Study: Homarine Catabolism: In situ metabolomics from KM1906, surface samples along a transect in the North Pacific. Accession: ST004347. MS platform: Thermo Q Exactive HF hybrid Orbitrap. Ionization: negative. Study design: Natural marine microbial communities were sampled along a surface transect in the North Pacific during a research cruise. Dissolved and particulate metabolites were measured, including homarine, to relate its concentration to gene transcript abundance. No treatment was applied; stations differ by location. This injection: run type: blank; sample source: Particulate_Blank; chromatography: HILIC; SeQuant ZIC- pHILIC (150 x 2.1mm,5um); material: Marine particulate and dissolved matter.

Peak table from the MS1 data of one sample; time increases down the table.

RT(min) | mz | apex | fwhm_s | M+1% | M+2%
17.81 | 67.029 | 5.9e4 | 6 | - | -
17.83 | 114.935 | 5.8e4 | 7 | - | -
17.83 | 116.019 | 4.9e4 | 16 | - | -
17.84 | 122.035 | 1.8e5 | 21 | - | -
17.84 | 80.011 | 7.9e4 | 154 | - | -
17.84 | 100.039 | 6.0e4 | 15 | - | -
17.84 | 155.946 | 4.7e4 | 11 | - | -
17.86 | 92.966 | 3.5e4 | 9 | - | -
17.87 | 65.013 | 2.9e5 | 14 | - | -
17.87 | 66.009 | 2.1e5 | 8 | - | -
17.87 | 175.062 | 1.5e5 | 16 | - | -
17.87 | 114.019 | 6.8e4 | 23 | - | -
17.87 | 113.035 | 4.6e4 | 7 | - | -
17.89 | 124.051 | 1.1e5 | 14 | - | -
17.89 | 111.055 | 9.6e4 | 18 | - | -
17.89 | 94.992 | 8.8e4 | 53 | - | -
17.89 | 149.046 | 8.1e4 | 22 | - | -
17.89 | 143.071 | 6.3e4 | 6 | - | -
17.92 | 135.035 | 4.2e4 | 5 | - | -
17.93 | 109.941 | 6.2e4 | 21 | - | -
17.93 | 202.073 | 5.9e4 | 7 | - | -
17.93 | 311.169 | 5.5e4 | 6 | - | -
17.93 | 173.977 | 4.9e4 | 12 | - | -
17.95 | 61.027 | 5.7e4 | 47 | - | -
17.96 | 212.132 | 8.6e4 | 18 | - | -
17.96 | 111.019 | 7.5e4 | 23 | - | -
17.96 | 137.035 | 6.7e4 | 7 | - | -
17.98 | 94.029 | 6.0e4 | 11 | - | -
17.98 | 220.945 | 5.4e4 | 11 | - | -
17.98 | 120.019 | 5.1e4 | 14 | - | -
17.99 | 119.061 | 3.8e4 | 7 | - | -
17.99 | 124.070 | 3.6e4 | 10 | - | -
17.99 | 114.933 | 3.4e4 | 5 | - | -
18.01 | 67.029 | 7.5e4 | 5 | - | -
18.01 | 166.061 | 6.5e4 | 6 | - | -
18.02 | 144.056 | 9.3e4 | 26 | - | -
18.02 | 146.072 | 8.9e4 | 14 | - | -
18.02 | 160.051 | 7.6e4 | 15 | - | -
18.02 | 173.046 | 7.3e4 | 10 | - | -
18.02 | 133.040 | 7.3e4 | 17 | - | -
18.02 | 116.024 | 6.5e4 | 11 | - | -
18.04 | 227.037 | 9.0e4 | 5 | - | -
18.04 | 172.062 | 8.0e4 | 20 | - | -
18.05 | 61.037 | 5.9e4 | 13 | - | -
18.05 | 143.071 | 4.5e4 | 14 | - | -
18.07 | 119.024 | 6.7e4 | 20 | - | -
18.07 | 146.035 | 6.6e4 | 7 | - | -
18.07 | 201.078 | 4.8e4 | 11 | - | -
18.08 | 137.940 | 1.9e5 | 210 | - | -
18.08 | 192.951 | 7.3e4 | 14 | - | -
18.10 | 114.935 | 4.7e4 | 14 | - | -
18.10 | 92.966 | 4.3e4 | 9 | - | -
18.12 | 258.944 | 4.8e4 | 9 | - | -
18.13 | 195.947 | 5.8e4 | 7 | - | -
18.15 | 61.001 | 1.6e5 | 21 | - | -
18.15 | 165.019 | 7.5e4 | 14 | - | -
18.15 | 180.958 | 5.7e4 | 8 | - | -
18.16 | 172.007 | 5.3e4 | 37 | - | -
18.16 | 138.913 | 5.1e4 | 9 | - | -
18.21 | 227.057 | 8.6e4 | 10 | - | -
18.21 | 108.056 | 6.4e4 | 7 | - | -
18.21 | 166.952 | 5.5e4 | 6 | - | -
18.22 | 227.033 | 1.2e5 | 7 | - | -
18.22 | 112.998 | 1.2e5 | 18 | - | -
18.22 | 258.921 | 6.2e4 | 34 | - | -
18.22 | 112.985 | 5.8e4 | 23 | - | -
18.24 | 61.018 | 1.4e5 | 19 | - | -
18.24 | 220.945 | 8.3e4 | 9 | - | -
18.24 | 123.901 | 8.2e4 | 21 | - | -
18.24 | 136.979 | 7.5e4 | 50 | - | -
18.24 | 142.962 | 7.0e4 | 31 | - | -
18.24 | 263.912 | 6.9e4 | 19 | - | -
18.25 | 92.049 | 2.8e5 | 61 | - | -
18.27 | 61.001 | 2.1e5 | 63 | - | -
18.27 | 63.961 | 7.5e4 | 14 | - | -
18.27 | 159.011 | 7.4e4 | 13 | - | -
18.27 | 115.003 | 6.1e4 | 30 | - | -
18.27 | 72.992 | 4.8e4 | 10 | - | -
18.28 | 141.000 | 2.8e5 | 104 | - | -
18.28 | 61.115 | 1.5e5 | 37 | - | -
18.28 | 211.278 | 1.4e5 | 21 | - | -
18.28 | 212.876 | 1.4e5 | 29 | - | -
18.31 | 96.056 | 6.7e4 | 26 | - | -
18.31 | 214.934 | 6.7e4 | 45 | - | -
18.31 | 146.072 | 5.5e4 | 7 | - | -
18.33 | 122.035 | 1.5e5 | 9 | - | -
18.33 | 212.018 | 1.2e5 | 31 | - | -
18.33 | 188.954 | 7.8e4 | 38 | - | -
18.33 | 283.630 | 7.0e4 | 42 | - | -
18.34 | 164.939 | 8.1e4 | 51 | - | -
18.34 | 119.024 | 7.6e4 | 5 | - | -
18.34 | 78.918 | 7.5e4 | 24 | - | -
18.36 | 180.958 | 6.7e4 | 8 | - | -
18.37 | 141.966 | 5.8e4 | 13 | - | -
18.39 | 212.236 | 2.4e5 | 4 | - | -
18.39 | 212.132 | 1.2e5 | 7 | - | -
18.39 | 99.019 | 9.4e4 | 20 | - | -
18.39 | 113.035 | 9.1e4 | 8 | - | -
18.40 | 129.091 | 1.8e5 | 72 | - | -
18.43 | 256.947 | 1.3e5 | 64 | - | -
